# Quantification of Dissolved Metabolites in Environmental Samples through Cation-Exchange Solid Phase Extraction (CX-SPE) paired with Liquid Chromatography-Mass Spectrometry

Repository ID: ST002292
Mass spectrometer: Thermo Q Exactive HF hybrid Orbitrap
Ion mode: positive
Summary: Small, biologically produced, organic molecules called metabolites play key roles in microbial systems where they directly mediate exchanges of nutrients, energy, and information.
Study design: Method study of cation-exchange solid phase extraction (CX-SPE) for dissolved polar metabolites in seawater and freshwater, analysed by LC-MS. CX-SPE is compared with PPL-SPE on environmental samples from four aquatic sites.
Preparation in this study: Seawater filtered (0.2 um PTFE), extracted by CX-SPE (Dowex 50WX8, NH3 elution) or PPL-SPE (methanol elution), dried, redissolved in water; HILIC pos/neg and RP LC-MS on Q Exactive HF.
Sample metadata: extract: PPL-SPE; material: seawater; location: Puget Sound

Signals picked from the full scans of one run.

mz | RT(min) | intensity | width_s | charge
226.108 | 7.30 | 5.7e4 | 7 | -
244.132 | 7.30 | 5.6e4 | 7 | -
183.113 | 7.30 | 4.7e4 | 7 | -
240.124 | 7.30 | 4.5e4 | 7 | -
410.374 | 7.30 | 3.8e4 | 13 | -
178.098 | 7.31 | 1.6e5 | 7 | -
100.051 | 7.31 | 1.5e5 | 4 | -
196.108 | 7.31 | 1.4e5 | 13 | -
143.082 | 7.31 | 1.3e5 | 4 | -
195.088 | 7.31 | 1.3e5 | 6 | -
144.077 | 7.31 | 1.2e5 | 5 | -
215.103 | 7.31 | 6.4e4 | 6 | -
249.123 | 7.31 | 5.5e4 | 78 | -
166.072 | 7.31 | 5.2e4 | 7 | -
84.045 | 7.31 | 5.2e4 | 7 | -
76.076 | 7.31 | 4.7e4 | 18 | -
353.207 | 7.31 | 4.2e4 | 22 | -
299.160 | 7.31 | 4.1e4 | 41 | -
68.050 | 7.31 | 4.0e4 | 31 | -
185.129 | 7.31 | 3.9e4 | 12 | -
279.134 | 7.37 | 2.3e4 | 6 | -
475.297 | 7.37 | 2.1e4 | 11 | -
78.956 | 7.37 | 1.9e4 | 6 | -
428.191 | 7.37 | 1.7e4 | 6 | -
198.149 | 7.39 | 2.9e4 | 17 | -
107.071 | 7.39 | 2.5e4 | 8 | -
139.087 | 7.41 | 1.6e5 | 4 | -
114.066 | 7.41 | 1.6e5 | 4 | -
138.066 | 7.41 | 1.6e5 | 4 | -
71.061 | 7.41 | 1.5e5 | 4 | -
160.108 | 7.41 | 1.1e5 | 6 | -
108.056 | 7.41 | 1.1e5 | 4 | -
656.253 | 7.41 | 7.4e4 | 70 | -
245.150 | 7.41 | 6.3e4 | 6 | -
197.092 | 7.41 | 3.7e4 | 28 | -
185.128 | 7.41 | 3.6e4 | 5 | -
247.166 | 7.41 | 3.4e4 | 6 | -
282.134 | 7.42 | 3.8e4 | 57 | -
371.092 | 7.42 | 3.7e4 | 62 | -
370.186 | 7.42 | 2.8e4 | 20 | -
